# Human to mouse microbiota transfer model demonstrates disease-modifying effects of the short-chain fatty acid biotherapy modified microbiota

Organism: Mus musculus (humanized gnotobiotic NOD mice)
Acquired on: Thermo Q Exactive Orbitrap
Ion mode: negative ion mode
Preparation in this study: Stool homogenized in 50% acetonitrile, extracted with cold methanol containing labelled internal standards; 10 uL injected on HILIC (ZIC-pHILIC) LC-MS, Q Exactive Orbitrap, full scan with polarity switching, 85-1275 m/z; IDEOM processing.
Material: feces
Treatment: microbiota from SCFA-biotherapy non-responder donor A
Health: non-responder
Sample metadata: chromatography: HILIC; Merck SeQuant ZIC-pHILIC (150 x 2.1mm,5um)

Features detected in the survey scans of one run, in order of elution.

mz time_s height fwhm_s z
450.1994 935 2.5e5 16 -
182.0128 936 2.0e6 14 -
277.0693 936 9.0e5 15 -
281.1255 936 5.8e5 14 -
183.0661 936 2.9e5 19 -
264.0510 936 2.6e5 16 -
171.0410 938 2.2e6 14 1
189.0516 938 1.3e6 16 -
419.1310 938 4.2e5 27 -
279.0669 938 3.2e5 15 -
337.0943 938 2.6e5 28 -
434.2143 938 3.2e5 22 -
148.0614 939 6.3e5 16 -
173.0929 939 2.8e5 16 -
334.1262 939 2.8e5 17 -
167.0348 940 1.9e6 16 1
257.1254 940 8.6e5 16 1
273.1452 940 8.0e5 17 -
229.0826 940 3.3e5 14 -
207.0158 942 3.7e5 15 -
203.0673 943 6.5e5 32 -
317.1470 943 4.0e5 17 -
99.0086 943 2.5e5 20 -
301.1513 944 1.5e6 34 1
222.0773 944 2.6e5 17 -
443.1779 945 1.6e6 35 -
322.1143 945 9.8e5 19 1
295.0857 945 3.1e5 18 -
470.1488 945 2.8e5 27 -
358.1617 946 2.2e6 21 1
468.1489 946 5.3e5 26 -
356.1197 946 2.6e5 16 -
162.0770 947 2.1e6 15 1
313.1402 947 1.5e6 27 -
129.0192 947 7.5e5 21 -
495.1680 947 2.6e5 27 -
389.1242 948 8.6e5 22 1
251.0554 948 4.3e5 16 -
404.1303 948 3.7e5 15 -
365.1202 948 3.0e5 45 -
194.0583 948 2.6e5 16 -
369.1660 949 6.7e5 16 1
275.0666 949 2.9e5 16 -
305.0877 949 2.3e6 17 1
405.1144 949 1.3e6 18 1
315.1311 949 5.6e5 18 1
444.1812 949 4.0e5 28 -
322.0775 949 2.8e5 27 -
314.1441 949 2.5e5 27 -
210.9919 950 6.4e5 14 -
266.0882 950 5.8e5 18 -
163.0400 950 4.7e5 17 -
345.1777 950 3.1e5 11 -
333.0593 950 2.4e5 10 -
196.0701 951 8.3e5 13 -
259.0821 951 7.0e5 22 -
212.0441 952 1.3e6 14 -
95.9856 952 1.2e6 23 -
473.1504 952 3.9e5 48 1
181.0506 952 3.3e5 19 -
342.1123 952 3.3e5 78 -
274.0444 952 2.9e5 15 -
321.1302 953 1.1e6 26 1
349.1838 953 2.7e5 9 -
377.0851 953 2.4e5 46 -
296.0886 954 1.8e6 27 1
230.0667 954 5.2e5 18 -
516.2038 954 4.1e5 15 1
204.9811 954 3.8e5 61 -
349.1614 955 9.7e5 46 -
315.0709 956 3.2e5 23 -
108.0423 958 3.5e5 13 -
289.0927 959 2.4e6 24 1
299.0986 959 5.0e5 23 -
579.1346 959 4.3e5 53 -
363.0911 959 4.2e5 51 -
218.0127 960 5.4e5 16 -
273.1571 960 4.4e5 15 -
286.0787 960 3.7e5 107 -
432.1991 960 2.9e5 19 -
293.1356 960 2.6e5 17 -
219.0620 962 4.8e5 22 -
181.0141 962 3.0e5 17 -
282.0646 962 2.9e5 22 -
228.1715 963 7.3e5 21 -
201.0516 963 4.5e5 20 -
231.1348 963 3.3e5 17 -
446.1890 963 2.3e5 31 -
391.1717 964 4.0e5 17 1
415.1723 964 2.6e5 50 -
216.1352 965 2.0e6 17 1
305.0816 965 5.9e5 10 1
160.0250 965 2.6e5 28 -
246.0730 966 4.3e5 17 -
289.1529 966 2.7e5 13 -
432.1736 967 6.4e5 50 -
232.0284 967 5.9e5 17 -
255.0508 967 4.4e5 24 -
239.0342 967 4.0e5 13 -
244.1414 968 6.3e5 17 -
265.0565 968 3.2e5 18 -
228.0625 968 3.0e5 26 -
286.0605 969 7.1e5 17 1
289.1387 969 5.9e5 17 -
281.1256 969 3.5e5 13 -
293.0453 969 2.8e5 15 -
271.1035 970 1.1e6 16 -
291.0724 970 4.0e5 19 -
461.1885 971 9.0e5 64 -
340.1251 971 4.4e5 123 -
284.0241 971 2.5e5 14 -
240.0512 971 3.8e5 17 -
321.0870 971 3.3e5 18 -
240.0183 972 3.8e5 18 -
327.1562 974 8.8e5 15 1
132.0665 975 8.8e5 13 -
336.1678 975 2.7e5 17 -
301.0785 976 2.7e5 18 -
204.9131 977 4.1e5 129 -
430.1014 977 2.6e5 19 -
379.0644 978 1.2e6 31 1
145.0141 978 1.2e6 36 1
167.9971 978 8.5e5 13 -
333.0820 978 7.2e5 24 1
332.1462 978 5.7e5 20 1
307.1145 978 4.5e5 21 -
145.0617 978 3.8e5 17 -
259.1411 980 4.0e5 32 -
95.9802 981 2.3e5 73 -
247.0305 982 3.1e5 11 -
262.0565 983 1.3e6 17 1
433.1813 984 9.8e5 32 1
293.0991 984 6.5e5 25 -
168.0301 984 3.0e5 17 -
437.1408 984 2.6e5 16 -
221.9719 985 1.9e6 17 -
230.0303 985 5.9e5 17 -
315.1309 985 5.8e5 20 1
287.1355 985 5.6e5 14 -
96.9696 985 4.6e5 31 -
352.0880 985 2.7e5 22 -
122.0246 986 2.1e6 20 -
298.0808 986 6.7e5 15 1
232.1300 986 6.6e5 15 1
381.2139 986 3.8e5 26 -
105.0077 986 3.1e5 16 -
163.0247 986 2.6e5 34 -
303.9172 987 2.6e5 14 -
302.1468 987 2.3e5 13 -
104.0069 989 9.5e5 17 -
261.1285 989 3.7e5 14 -
178.0719 990 1.8e6 17 -
260.0343 990 1.2e6 15 1
323.1457 990 7.2e5 23 -
222.8848 990 3.4e5 57 -
103.0107 990 2.8e5 9 -
271.1034 991 1.1e6 14 1
166.0144 991 8.7e5 19 -
276.0721 991 8.4e5 21 1
261.1454 991 7.2e5 16 -
322.0776 991 5.2e5 17 -
161.9523 991 4.1e5 64 -
421.0984 991 3.8e5 17 1
282.8876 991 2.4e5 61 -
216.0277 991 2.3e5 15 -
274.1045 992 5.6e5 19 -
251.1399 992 4.6e5 16 1
203.9701 992 2.6e5 18 -
324.1299 992 2.6e5 39 -
359.1691 992 2.6e5 13 -
327.0831 993 1.1e6 14 1
202.1195 993 9.9e5 17 1
274.1406 994 8.0e5 16 1
177.0402 994 4.7e5 15 -
119.0015 994 2.9e5 51 -
156.9518 994 2.7e5 77 -
295.1297 994 1.1e6 12 1
367.1982 994 5.0e5 16 1
200.9030 996 5.9e5 45 -
131.0348 996 5.0e5 22 -
203.0671 996 4.1e5 15 -
270.0732 996 4.1e5 14 -
117.9628 996 3.1e5 68 -
156.9134 996 3.0e5 37 -
364.1722 996 2.4e5 17 -
276.8534 997 5.0e5 48 -
187.0246 997 4.6e5 14 -
161.0090 997 3.2e5 14 -
238.8588 998 9.5e5 43 -
358.7989 998 2.6e5 46 -
338.8158 998 2.5e5 34 -
182.9311 999 1.3e6 79 -
469.2032 999 5.1e5 21 1
292.8274 999 4.3e5 35 -
436.7729 999 3.0e5 30 -
260.9054 1000 1.4e6 51 -
162.9474 1000 1.2e6 68 -
138.9414 1000 1.2e6 91 -
156.9388 1000 5.4e5 67 -
320.8444 1000 3.5e5 50 -
